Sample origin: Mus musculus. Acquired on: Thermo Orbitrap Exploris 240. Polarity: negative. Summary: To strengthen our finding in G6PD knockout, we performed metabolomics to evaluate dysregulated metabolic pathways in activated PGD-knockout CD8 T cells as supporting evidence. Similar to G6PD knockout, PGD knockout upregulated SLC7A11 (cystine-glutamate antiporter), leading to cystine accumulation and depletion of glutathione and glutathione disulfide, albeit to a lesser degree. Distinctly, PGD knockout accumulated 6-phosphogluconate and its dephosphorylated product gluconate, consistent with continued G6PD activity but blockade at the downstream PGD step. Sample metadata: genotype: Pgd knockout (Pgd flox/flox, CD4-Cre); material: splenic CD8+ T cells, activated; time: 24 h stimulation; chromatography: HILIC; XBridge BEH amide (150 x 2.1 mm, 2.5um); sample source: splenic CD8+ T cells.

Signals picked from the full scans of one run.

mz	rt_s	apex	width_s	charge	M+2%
827.923	938	1.4e5	21	-	-
689.976	938	1.3e5	18	-	-
635.015	938	1.3e5	23	-	-
592.977	938	1.3e5	19	-	-
144.024	938	1.3e5	32	-	-
140.987	938	1.2e5	25	-	-
344.999	938	1.2e5	26	-	-
223.013	939	3.8e5	16	-	-
811.979	939	1.7e5	16	-	-
909.927	939	1.6e5	19	-	-
645.960	939	1.5e5	17	-	-
560.978	939	1.2e5	31	-	-
951.930	939	1.2e5	23	-	-
587.476	940	7.0e5	26	-	-
763.966	940	3.9e5	25	-	-
886.467	940	2.2e5	18	-	-
816.445	940	1.7e5	19	-	-
387.003	940	1.5e5	13	-	-
648.975	940	1.5e5	21	-	-
758.969	940	1.3e5	10	-	-
787.926	940	1.2e5	15	-	-
979.949	940	1.1e5	17	-	-
717.996	940	1.1e5	18	-	-
203.087	940	1.0e5	27	-	-
647.945	940	6.8e4	8	-	-
225.024	941	5.3e5	27	-	-
873.986	941	5.1e5	13	-	-
455.013	941	3.8e5	22	-	-
566.471	941	3.2e5	28	2	-
494.995	941	2.9e5	28	-	-
505.472	941	2.6e5	28	-	-
659.002	941	2.5e5	19	-	-
904.986	941	1.7e5	25	-	-
305.042	941	1.4e5	24	-	-
551.059	941	1.2e5	9	-	-
692.973	941	1.1e5	22	-	-
659.980	941	8.0e4	16	-	-
387.041	942	5.5e5	21	-	-
223.027	942	4.0e5	27	-	-
76.256	942	2.0e5	17	-	-
595.993	942	1.8e5	20	-	-
775.443	942	1.6e5	25	-	-
640.960	942	1.6e5	17	-	-
478.974	942	1.5e5	32	-	-
674.980	942	1.1e5	18	-	-
635.963	942	1.0e5	5	-	-
699.502	942	8.4e4	12	-	-
832.984	943	6.5e5	18	-	-
347.018	943	3.6e5	32	-	-
599.959	943	2.8e5	24	-	-
469.012	943	2.8e5	14	-	-
891.026	943	1.5e5	15	-	-
345.029	943	1.5e5	6	-	-
594.948	943	1.1e5	15	-	-
670.482	943	1.1e5	12	-	-
791.942	943	9.6e4	11	-	-
884.957	944	6.6e5	26	1	-
141.024	944	4.3e5	5	-	-
733.941	944	3.6e5	24	2	-
961.049	944	3.3e5	15	-	-
741.956	944	2.8e5	25	-	-
689.476	944	2.7e5	21	-	-
305.038	944	2.4e5	15	-	-
730.478	944	2.2e5	21	-	-
387.046	944	1.9e5	17	-	-
697.957	944	1.7e5	22	-	-
939.450	944	1.6e5	16	-	-
633.979	944	1.5e5	18	-	-
742.458	944	1.2e5	19	-	-
783.459	944	1.1e5	16	-	-
835.940	944	9.9e4	20	-	-
781.505	944	7.2e4	7	-	-
724.985	944	6.9e4	9	-	-
698.500	944	7.2e5	17	-	-
868.926	944	5.3e5	27	-	-
681.963	944	3.6e5	26	1	-
553.012	944	3.4e5	26	-	-
914.987	944	3.4e5	13	-	-
781.003	944	3.1e5	15	-	-
412.991	944	2.3e5	34	-	-
331.000	944	2.0e5	35	-	-
141.037	944	1.9e5	23	-	-
141.034	944	1.8e5	23	-	-
140.998	944	1.7e5	22	-	-
823.960	944	1.7e5	23	-	-
850.525	944	1.5e5	15	2	-
554.040	944	1.5e5	13	-	-
753.937	944	1.3e5	17	-	-
504.995	944	1.0e5	20	-	-
248.986	944	1.0e5	13	-	-
711.484	944	9.9e4	8	-	-
588.479	944	8.9e4	11	-	-
973.029	944	8.2e4	6	-	-
879.001	944	7.8e4	6	-	-
510.026	945	7.4e5	25	1	-
305.032	945	4.7e5	10	-	-
387.038	945	4.1e5	16	-	-
223.026	945	2.9e5	11	-	-
967.968	945	2.8e5	16	-	-
636.494	945	2.7e5	16	2	-
